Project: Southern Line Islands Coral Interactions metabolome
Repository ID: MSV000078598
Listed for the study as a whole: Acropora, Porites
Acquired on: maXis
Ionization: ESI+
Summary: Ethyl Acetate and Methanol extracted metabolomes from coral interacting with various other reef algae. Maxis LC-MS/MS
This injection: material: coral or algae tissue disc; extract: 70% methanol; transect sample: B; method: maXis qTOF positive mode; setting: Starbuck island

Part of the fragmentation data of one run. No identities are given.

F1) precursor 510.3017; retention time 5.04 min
#Product m/z	Relative intensity
120.0753	796
138.9679	463
193.0671	870
218.8920	999
232.9055	870
235.1281	759
249.1475	963
251.0833	889
254.2058	555
257.9930	685
290.1521	481
357.9896	518
360.8839	574
368.9748	574
377.1052	796
383.8566	889
386.9317	777
390.2038	592
392.3298	611
397.8447	666
407.2409	685
413.9357	981
422.7943	481
425.8446	685
435.0282	555
442.2272	629
451.8048	740
452.0333	963
467.2581	740
469.8173	592
471.2463	481
474.2534	722
475.2732	648
507.3001	907
507.3401	463
508.2661	574

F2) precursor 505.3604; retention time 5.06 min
#Product m/z	Relative intensity
102.0632	904
168.0361	697
177.1136	682
193.0367	602
224.1144	729
233.1881	618
236.1549	634
241.0770	571
251.1181	571
258.9818	571
263.1270	666
268.7944	634
277.1003	587
292.1797	745
294.1017	856
305.8703	999
307.1143	777
310.1318	761
325.0963	571
350.8777	618
362.8110	571
387.8680	856
401.1905	761
407.2691	602
410.8115	682
413.1667	666
414.4462	761
414.9853	618
420.9465	555
427.5262	587
430.2756	840
444.8723	602
445.2670	587
456.7683	682
485.2749	697
503.3388	729

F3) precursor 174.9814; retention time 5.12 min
#Product m/z	Relative intensity
111.9560	776
113.0009	627
116.9340	999
120.9365	671
121.9454	865
132.0984	791
132.9646	418
134.9413	627
136.9717	373
138.9484	656
138.9659	462
140.9438	462
142.0186	522
155.1134	627
156.9661	567
157.9647	358
158.9795	552

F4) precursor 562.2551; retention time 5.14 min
#Product m/z	Relative intensity
120.0793	999
124.0776	325
168.0826	396
205.0140	270
205.1223	389
210.0777	333
233.1485	325
253.1470	349
267.1480	238
268.1551	285
290.9359	396
295.1431	270
298.2085	349
310.9315	262
336.8495	293
342.1273	404
350.8888	373
353.0546	404
365.1311	389
395.1260	270
415.6788	293
419.2005	325
427.0818	357
441.2483	357
450.1817	373
451.8217	254
469.1617	285
488.6789	325
489.2906	270
494.5040	404
504.2394	262
505.2596	341
509.2762	285
559.8076	270
560.2551	238
560.3359	373

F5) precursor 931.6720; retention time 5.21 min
#Product m/z	Relative intensity
157.1027	195
181.1121	175
210.0088	210
291.1400	195
335.2738	175
337.2483	171
370.2305	205
412.2775	833
413.2809	166
430.2905	999
431.2903	502
431.3182	404
432.2975	180
448.3042	673
449.2957	380
466.3135	853
467.3120	351
468.3173	200
533.2830	156
556.1929	185
571.2771	234
594.2042	166
724.4659	180
765.1197	185
777.8569	156
802.2481	210
805.4082	185
810.5906	190
812.5865	156
855.3704	156
866.8647	180
867.2633	175
869.1635	205
875.1002	210
897.9094	166
912.0760	151

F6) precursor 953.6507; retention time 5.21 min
#Product m/z	Relative intensity
197.0788	441
250.1731	294
411.2075	93
434.8463	163
470.0640	310
487.1892	77
488.1913	170
488.2999	999
489.1549	147
489.2913	294
504.2677	178
506.2765	209
526.8492	294
578.1863	279
689.2730	101
698.3323	240
699.3635	194
699.6794	349
717.7208	240
761.1005	240
763.6944	147
765.6923	310
783.6686	318
786.9650	163
798.3573	194
830.6028	225
845.5956	302
855.3412	178
901.3182	116
937.5396	186

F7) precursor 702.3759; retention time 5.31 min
#Product m/z	Relative intensity
145.0683	398
147.1132	285
175.1511	285
209.1616	278
239.1435	255
250.2517	263
261.0317	323
262.2506	999
263.2533	406
263.2791	255
264.2596	270
269.1603	270
280.2575	586
281.2568	421
307.0030	278
311.1846	338
314.1797	240
411.2599	293
419.2988	323
431.2262	353
435.1824	315
437.2151	353
492.7667	300
522.4360	436
545.2676	360
553.3050	278
572.0812	346
577.2246	323
584.9059	390
609.2758	248
615.3435	293
615.7385	255
654.1210	240
664.7830	330
684.3956	285
699.3588	240

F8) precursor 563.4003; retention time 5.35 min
#Product m/z	Relative intensity
104.1123	691
121.1025	646
124.0753	615
133.0239	922
164.1092	999
184.0676	630
206.0754	646
220.9315	538
250.1852	523
251.1116	691
251.1779	799
254.0312	600
269.7839	584
300.8540	569
332.1245	538
336.1375	630
340.0754	630
349.1895	569
362.8905	584
385.8635	661
386.0864	799
387.0725	799
395.4860	676
406.3616	891
408.7001	676
428.4319	830
429.8998	784
435.8962	646
441.2064	615
466.9956	538
470.8056	600
480.8608	630
485.0292	538
493.5527	722
506.2083	584
519.3417	600

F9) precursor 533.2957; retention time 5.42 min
#Product m/z	Relative intensity
104.9935	577
121.0982	732
124.0797	619
164.9210	464
173.9701	464
194.0029	661
194.0778	563
203.1061	492
217.0817	704
229.0396	478
250.1691	478
251.2252	478
263.0914	450
285.0787	577
291.1666	633
298.9169	661
305.2091	464
309.1790	506
310.1737	647
326.2599	704
329.9553	689
336.8969	619
347.1925	759
376.1086	689
380.8325	492
391.0219	450
392.0538	816
404.9826	816
411.8689	999
439.7986	492
473.2499	492
476.9755	759
489.0307	450
499.0509	492
499.2866	464
512.3574	464

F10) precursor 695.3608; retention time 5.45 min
#Product m/z	Relative intensity
136.1431	307
156.9825	672
197.1201	826
231.0892	768
251.2155	577
261.2188	865
337.1084	922
362.1587	384
383.2207	596
429.2228	519
433.9448	500
438.1967	577
446.8721	461
460.7408	999
465.2118	365
543.7706	730
549.2379	596
553.2380	826
565.7230	711
568.7426	538
570.2245	557
577.2948	865
596.7037	577
615.7962	653
618.9514	672
643.4275	115
646.3895	346
658.6781	423
660.7435	768
661.2808	519
672.6870	730
674.3296	980
679.7778	115
693.2480	577
693.4406	730

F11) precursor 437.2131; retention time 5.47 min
#Product m/z	Relative intensity
166.0092	375
168.9818	216
186.0712	488
194.9940	624
233.1485	511
238.9894	693
242.1568	352
246.1562	409
249.1129	318
256.9072	545
274.8948	488
276.1999	375
286.2125	386
305.0181	386
311.1808	375
313.9219	488
317.2101	500
323.1613	386
323.2543	318
334.2318	363
334.8070	295
347.1890	341
351.8738	375
353.9565	511
354.9983	306
356.8232	443
361.1335	420
361.1751	386
368.8810	465
377.1942	318
380.8210	238
384.3872	511
388.8604	465
402.3714	602
435.2419	500
437.2157	999

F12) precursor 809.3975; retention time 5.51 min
#Product m/z	Relative intensity
135.0520	339
177.0080	268
251.1659	191
261.1361	218
262.2501	186
264.2588	180
293.1474	213
316.8776	164
332.1326	262
350.0356	246
368.0507	999
369.0647	186
369.2701	197
392.1730	197
447.2062	197
455.1032	197
478.8607	202
512.1020	197
530.0955	410
533.2695	180
534.7643	251
594.2482	218
611.7402	169
629.2818	322
629.8754	191
630.2951	202
645.2588	180
647.3092	611
648.3044	197
650.3448	169
667.2697	240
684.8441	186
689.8327	197
730.6564	180
755.2915	186
768.3277	175

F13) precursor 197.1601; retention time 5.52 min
#Product m/z	Relative intensity
96.0558	407
108.0276	426
116.9748	370
120.9546	999
121.0284	426
122.9453	500
138.9617	796
139.9474	389
140.9603	296
156.8908	426
156.9640	389
156.9931	185
157.9772	333
158.9707	462
161.1349	389
168.9588	342
174.9753	786
175.9767	426
176.9762	389
186.9223	379

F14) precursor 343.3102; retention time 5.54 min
#Product m/z	Relative intensity
52.9406	89
95.0711	91
95.0886	75
95.1099	60
96.0888	93
109.0985	100
123.1151	100
138.0170	100
153.0969	89
172.1166	89
183.1749	73
184.1756	67
196.0071	75
205.0796	67
210.1297	64
212.0064	93
216.9734	71
219.0913	124
237.9027	102
239.0510	64
240.2315	999
241.2356	244
241.2657	51
242.0423	60
242.8387	62
243.1366	58
245.2048	60
253.0933	115
254.8823	69
261.0842	107
282.1761	91
286.1385	62
298.1537	107
304.9313	80
309.1968	87

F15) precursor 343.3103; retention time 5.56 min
#Product m/z	Relative intensity
95.0847	261
101.9447	300
105.0324	294
109.0976	281
110.1061	346
121.1005	235
133.0952	405
139.1088	268
147.1059	287
151.1479	229
156.0267	137
180.0101	261
181.1227	274
183.1076	235
183.1749	242
188.1514	313
199.1068	215
206.8965	274
207.0254	268
211.1235	268
212.8942	281
213.0801	163
215.1158	320
220.8755	229
221.0856	307
222.0841	307
240.2330	999
241.2386	705
256.8468	202
256.8979	307
277.1072	222
280.9439	307
286.9979	124
287.2812	170
311.8871	215
325.2365	222

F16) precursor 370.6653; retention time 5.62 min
#Product m/z	Relative intensity
93.0673	311
115.0687	279
119.0959	298
121.1157	305
125.1352	292
133.1020	272
135.1119	272
139.1017	246
163.1469	331
183.0374	324
183.0644	279
185.1222	272
189.1682	292
196.9584	331
199.0983	305
206.1298	253
211.0221	279
214.9755	260
221.1476	539
238.0426	311
239.0725	253
245.1798	279
275.1259	331
280.2492	999
280.9203	337
280.9804	253
289.1461	305
293.0480	363
317.9656	260
320.8790	363
322.8966	253
330.7441	344
331.1605	500
333.2828	376
336.2289	266
352.2847	266

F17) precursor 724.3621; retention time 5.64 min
#Product m/z	Relative intensity
133.9807	194
140.0659	189
152.1135	331
165.0541	166
193.0866	166
227.8636	166
231.1169	151
289.1632	213
327.2316	213
339.0634	189
339.1770	180
342.8562	151
387.2570	227
397.1902	189
427.0122	189
427.0625	919
428.0663	199
428.0987	166
429.0629	256
445.0693	999
446.0970	256
447.0456	175
456.0584	151
459.2434	170
475.2475	151
478.3244	147
513.2053	175
519.5690	175
530.5787	161
540.4213	185
570.7534	151
659.7220	204
685.1400	170
691.1915	170
721.2866	151
722.3132	156

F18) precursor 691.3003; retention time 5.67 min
#Product m/z	Relative intensity
125.0550	932
131.0798	644
163.1520	999
175.0272	799
181.1172	821
183.1155	599
257.1880	821
263.2336	666
264.1871	799
285.1629	977
297.1749	777
305.1780	977
306.8493	710
331.2293	821
347.1445	666
349.1573	599
353.2716	710
391.3568	821
410.1743	955
491.2077	466
501.1432	733
509.1325	866
511.7722	733
519.8047	444
524.3434	555
553.2856	666
565.8233	710
572.7425	533
621.4257	555
622.2149	400
629.3099	799
631.3536	511
653.4995	733
689.1989	666
689.3138	733
689.3609	688

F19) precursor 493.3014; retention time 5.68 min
#Product m/z	Relative intensity
119.0850	792
119.9619	829
140.1341	698
177.0370	792
185.1329	773
186.1309	980
187.0199	867
210.1931	698
228.1459	867
231.1046	641
250.1695	905
251.1117	698
264.1967	773
274.1067	829
279.2015	679
293.1365	829
301.2028	679
310.8683	886
325.1787	848
328.9474	829
345.1484	999
356.1016	848
364.2150	735
386.8495	735
387.1980	698
400.8397	716
402.8706	792
405.3513	942
414.8271	679
430.2590	905
432.9509	754
435.8257	886
438.3390	848
447.8620	811
474.3580	698
477.7845	735

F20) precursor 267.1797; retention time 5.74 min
#Product m/z	Relative intensity
98.9485	182
98.9838	999
105.0681	162
116.9789	94
125.0595	146
133.0607	110
133.0836	191
135.0286	117
135.0957	133
143.0329	152
146.1418	114
156.9703	133
159.1072	52
160.9300	94
167.0340	126
173.0369	143
175.0641	146
183.0617	104
183.1156	159
186.0278	101
193.0174	114
195.0330	133
195.1053	101
200.0346	126
210.1153	136
211.1147	75
212.9173	68
216.9411	110
220.0834	143
234.9573	133
244.9275	146

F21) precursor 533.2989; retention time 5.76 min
#Product m/z	Relative intensity
97.0981	666
115.0730	682
171.0111	507
194.0336	587
196.9221	824
200.1415	618
221.1209	491
224.0190	666
265.9759	698
267.1230	904
279.1584	507
280.1935	856
281.1772	523
293.9072	618
296.8628	555
313.1501	618
323.1219	650
328.9295	872
333.1588	650
356.1467	714
358.1667	666
359.1505	729
360.2981	507
362.2274	682
384.1804	491
391.0930	507
406.1853	507
407.2088	999
409.1833	587
413.2355	682
419.1924	539
474.2498	587
475.3644	777
476.9627	507
495.3764	523
508.8362	634

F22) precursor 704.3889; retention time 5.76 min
#Product m/z	Relative intensity
93.0692	325
117.0650	240
151.1110	318
163.0579	364
164.1577	287
175.1114	310
203.1431	333
233.0878	403
233.1790	333
237.1223	333
243.0155	256
243.2079	364
247.2448	287
264.2654	999
265.2679	372
282.2790	837
309.1617	279
370.1687	380
384.1180	341
437.1783	310
437.1928	248
438.1932	395
471.8342	387
486.2971	341
524.2890	333
541.2125	256
560.7075	364
571.2050	271
596.8213	325
599.3914	279
624.2571	287
661.2971	287
673.3644	256
700.3593	279
701.3747	349
702.3924	271

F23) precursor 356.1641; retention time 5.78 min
#Product m/z	Relative intensity
91.0525	231
121.0653	260
130.9977	260
133.1042	310
135.1141	248
147.0273	288
156.0381	502
158.9982	485
167.0442	237
168.0309	310
175.0376	260
182.0369	322
183.0427	299
189.0175	293
200.1921	271
203.1047	322
207.0565	271
215.0425	293
217.0321	254
219.0125	361
220.0920	316
227.0168	260
228.0556	265
245.1360	237
247.0907	322
256.2216	248
275.1214	999
276.1269	423
277.1432	243
291.0409	265
293.0519	700
306.8978	367
311.0655	463
312.0835	282
316.8909	277
317.1425	293

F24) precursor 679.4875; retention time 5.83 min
#Product m/z	Relative intensity
123.1151	365
147.1105	430
159.1223	473
178.1297	451
181.1226	494
198.0690	419
203.1744	462
204.0918	494
233.2110	354
235.1314	515
242.2003	376
243.2112	462
255.1272	397
257.1946	451
259.2031	365
261.2147	430
263.2209	365
279.2018	354
339.9620	558
344.1400	999
353.2793	515
356.1357	462
394.9839	569
409.2682	387
433.2329	365
470.8493	419
535.0444	365
546.7836	483
548.8660	473
554.0635	440
572.8572	397
576.7941	397
583.4240	408
617.5720	397
640.3479	419
676.3617	505

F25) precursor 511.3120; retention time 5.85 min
#Product m/z	Relative intensity
104.1082	208
129.0685	218
131.0849	578
133.1019	464
145.1031	213
149.1341	294
161.0637	308
161.1295	407
171.1177	341
173.1324	208
175.1491	303
185.0976	256
187.1438	294
193.0172	227
197.1314	208
199.1430	279
213.1234	317
215.1776	549
217.8859	208
225.1583	246
239.1748	597
240.1815	507
245.1578	256
250.1348	237
257.1912	213
258.1955	213
262.1205	213
269.1238	388
275.1178	260
278.0850	246
295.1914	227
349.2267	232
350.2439	237
356.1427	421
375.1209	246
509.2721	999

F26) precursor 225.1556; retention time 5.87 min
#Product m/z	Relative intensity
98.9604	275
99.9688	246
100.9643	398
101.9444	297
116.9897	275
120.9493	297
122.0749	348
123.1151	384
126.9675	319
132.0844	253
135.1142	217
135.9368	326
138.9647	999
141.9211	188
143.0401	405
143.9556	282
148.0900	326
149.9535	304
151.0303	268
156.9729	261
158.9616	130
167.0314	261
170.0209	246
174.9796	253
175.9843	195
184.9597	203
199.0533	101
217.0056	290

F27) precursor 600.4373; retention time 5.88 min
#Product m/z	Relative intensity
104.1058	266
132.1073	424
156.0366	374
164.9135	302
195.0580	323
207.1341	367
211.1263	259
216.0655	345
226.9420	316
248.1213	273
268.3214	230
295.2053	259
297.1750	316
323.0468	323
329.1642	345
330.1689	295
334.1373	280
356.1528	374
359.1732	266
367.2298	251
368.9023	309
369.2694	244
394.1495	266
403.0545	251
414.2963	280
428.9761	230
437.1856	251
450.8282	295
453.2530	251
456.1263	316
478.8337	251
489.0486	352
518.7752	345
555.4133	244
582.3995	999
583.3959	481

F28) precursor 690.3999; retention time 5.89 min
#Product m/z	Relative intensity
121.0588	500
135.1165	500
161.0967	666
161.1321	513
166.1221	513
175.1378	999
178.9141	583
225.1525	819
231.2106	555
259.2063	666
260.2069	541
268.1357	583
273.2309	611
276.1172	708
313.1290	513
327.1163	583
352.2585	527
357.1692	555
362.8907	721
375.8772	708
410.8559	569
414.0857	513
424.2526	555
437.2355	638
492.8060	638
514.1660	611
532.2715	458
556.2814	541
559.2710	666
591.2379	999
597.6726	569
601.2690	541
602.2895	458
645.3486	458
657.4896	513
669.1978	486

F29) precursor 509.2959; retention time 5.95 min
#Product m/z	Relative intensity
113.0579	666
120.0819	802
131.0822	590
133.0998	666
147.1203	575
149.0896	621
160.1483	605
163.1444	635
170.0651	575
175.1142	696
175.1431	726
183.1022	575
185.0383	681
186.0116	696
189.1601	621
229.1905	756
237.0642	726
241.1955	968
254.1299	923
261.1068	605
276.0876	590
278.1385	742
288.1521	863
299.0789	878
301.1305	756
306.1316	787
311.1493	787
347.2285	832
351.1650	635
359.1997	635
365.8124	999
389.2140	605
404.4905	696
423.8798	681
455.1026	575
501.3350	635

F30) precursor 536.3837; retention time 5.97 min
#Product m/z	Relative intensity
85.8861	271
103.8585	210
104.1073	999
108.9416	215
121.0960	201
132.0981	247
134.9869	191
149.1380	238
165.1255	210
179.1323	187
203.1118	257
247.0907	191
259.0676	252
267.1521	201
272.2085	247
273.1880	215
278.2146	210
279.1981	187
285.2165	336
292.1218	252
294.8803	187
301.2407	196
310.2649	233
326.7814	229
348.8597	191
377.2752	205
386.9237	205
421.3384	219
431.8829	219
435.7756	219
465.2337	187
479.2211	187
480.3415	196
520.3627	205
533.2802	850
534.2739	808

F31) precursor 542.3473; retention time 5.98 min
#Product m/z	Relative intensity
99.0494	229
104.1058	609
109.9222	195
121.1003	214
132.1118	214
160.1129	278
176.9413	195
184.0725	999
201.0689	195
215.1418	219
227.1848	190
233.0724	224
237.0088	205
251.1999	234
285.2367	297
326.3606	244
332.9883	195
338.1621	200
338.2682	185
344.1950	205
383.2211	234
389.9914	195
393.8094	210
395.4820	302
395.9848	185
402.7946	205
404.2339	224
405.2939	214
406.7268	219
411.1341	195
427.7195	214
437.8556	219
451.4747	224
451.9951	229
526.3275	214
540.3467	205

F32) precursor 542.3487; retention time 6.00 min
#Product m/z	Relative intensity
71.0016	253
95.0087	271
104.1073	783
107.0405	314
119.0912	278
130.9952	247
140.1456	333
145.0966	265
149.0989	333
165.0996	284
166.0575	253
173.0993	247
184.0722	999
185.0757	228
193.0805	253
210.0858	358
220.9310	240
224.2330	247
237.0604	247
246.1150	247
259.2823	333
277.1829	278
279.1244	253
285.2193	240
292.9041	247
331.2611	228
353.4278	389
371.1755	296
387.1892	234
410.9960	240
418.9468	259
437.1886	247
439.2510	240
481.2324	253
489.4700	290
494.7684	271

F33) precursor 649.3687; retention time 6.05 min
#Product m/z	Relative intensity
123.0820	236
135.0818	360
211.1957	254
219.2132	242
226.9511	236
249.1822	329
257.1530	242
258.2585	217
275.9883	279
313.1467	223
313.2559	242
320.0097	248
322.3854	304
341.1373	273
346.1589	242
347.0704	292
377.2253	223
380.2349	261
406.1895	254
423.0114	267
436.7655	236
437.1925	999
437.2339	366
438.2021	391
443.2954	242
487.2857	248
522.3538	223
533.2714	292
546.3600	335
550.9428	292
551.5596	279
564.1819	236
575.7618	236
584.3568	261
587.2714	230
639.2301	223

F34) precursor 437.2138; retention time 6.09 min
#Product m/z	Relative intensity
137.0693	898
143.0282	505
156.0342	474
164.9519	575
190.0097	444
205.1367	505
207.0626	404
207.1002	474
211.1004	394
221.0886	474
227.0951	464
235.1314	384
240.9073	454
247.0504	384
254.9206	394
261.1422	575
268.2629	717
277.1237	444
283.9008	545
300.9890	444
303.1109	999
307.1424	394
318.1824	434
323.1544	454
342.0533	454
349.0200	625
361.2359	454
361.8679	585
363.1412	404
373.2504	484
377.1685	414
377.2331	414
378.8779	414
379.2094	444
393.2216	454
412.9122	615

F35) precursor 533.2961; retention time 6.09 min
#Product m/z	Relative intensity
71.0740	583
98.9802	483
104.1050	943
105.0752	651
123.1240	415
132.1074	404
151.1062	438
161.0968	494
165.1641	550
185.0384	550
188.2087	438
232.1196	583
244.9151	483
259.0829	887
263.1240	404
265.1068	438
269.2124	999
276.1240	426
277.1343	640
277.1834	617
288.0238	393
293.0584	460
296.1638	438
305.1643	348
321.0290	415
343.8632	494
349.1539	426
377.3182	505
386.1220	595
437.1900	404
446.8353	370
457.2878	393
458.9791	404
484.1623	404
492.2718	527
515.4489	572

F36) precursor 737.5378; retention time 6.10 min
#Product m/z	Relative intensity
149.1285	449
184.1730	412
202.0129	385
204.9600	312
275.1261	468
291.1636	321
311.0792	321
321.0611	357
323.1722	385
339.0782	312
366.8906	422
407.2614	376
408.1737	321
410.9369	357
422.2423	312
437.1972	385
438.1753	385
438.2009	999
446.7722	321
453.1601	376
487.2504	348
503.3336	357
505.1393	321
507.2888	312
512.6735	321
529.1219	312
533.2964	559
541.1018	312
613.7347	367
666.3282	348
691.6679	312
692.3329	412
707.0479	440
707.2596	321
733.4774	321
735.4906	348

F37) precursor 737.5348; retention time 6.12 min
#Product m/z	Relative intensity
157.1149	666
158.9966	650
220.9315	571
253.1375	523
253.1850	634
279.1849	682
301.1303	571
340.1269	571
370.1801	888
392.3278	666
399.0684	492
399.1122	412
401.1466	729
409.2477	492
428.2508	444
437.1875	476
455.1023	428
486.3541	539
490.7710	539
509.2717	476
510.2783	444
523.8147	808
535.0255	714
535.2833	603
546.9972	618
563.1797	761
613.3053	808
614.2668	507
617.1956	999
623.6852	539
625.8394	412
699.3572	523
733.4497	587
735.2728	555
735.4455	650
735.5588	587

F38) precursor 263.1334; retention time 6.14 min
#Product m/z	Relative intensity
109.0204	301
117.0670	245
128.9645	137
128.9916	165
130.9989	999
132.0476	228
142.9994	189
146.8522	154
147.0325	175
149.0128	386
149.1282	165
154.0834	140
156.0338	161
158.9978	140
161.0459	196
161.0636	158
162.9611	151
167.0209	147
173.1257	151
175.1481	175
177.1690	151
181.1008	147
182.0944	189
182.9941	165
186.9925	210
191.0203	260
195.0216	154
201.0151	154
201.0546	140
205.0394	137
219.0125	133
219.1775	133
220.1008	147
226.8967	144
233.0320	147
233.0723	144

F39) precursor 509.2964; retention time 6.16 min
#Product m/z	Relative intensity
105.0708	385
107.0488	362
107.0880	401
118.0726	346
119.0846	432
120.0925	401
131.0909	385
133.0650	370
135.1140	763
147.1173	999
149.1038	417
156.0263	354
161.0913	401
161.1295	543
177.0920	401
183.1232	582
184.1130	377
187.1080	377
187.1514	731
198.1385	362
208.0570	370
211.1460	432
215.1785	472
228.1635	409
229.1889	574
239.1801	605
263.1232	401
277.1395	456
309.1295	362
331.2286	464
341.9640	448
346.0617	362
387.2364	377
398.7694	417
399.1829	362
507.3123	385

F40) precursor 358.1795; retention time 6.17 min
#Product m/z	Relative intensity
99.0750	318
107.0859	326
109.0307	370
122.1142	296
123.0794	311
130.9952	392
133.0619	348
140.9833	429
149.0066	318
155.0284	414
156.0326	599
158.9963	326
165.0971	518
167.0696	289
171.1253	311
196.1069	355
214.1267	318
219.0476	562
226.1835	414
228.0534	747
233.1511	303
237.0727	429
250.0872	318
275.1319	311
277.1383	999
282.8679	340
289.1523	525
293.0621	607
293.1086	303
304.1976	289
311.0712	407
312.1464	289
315.1539	311
317.1920	392
335.0576	289
349.6700	821
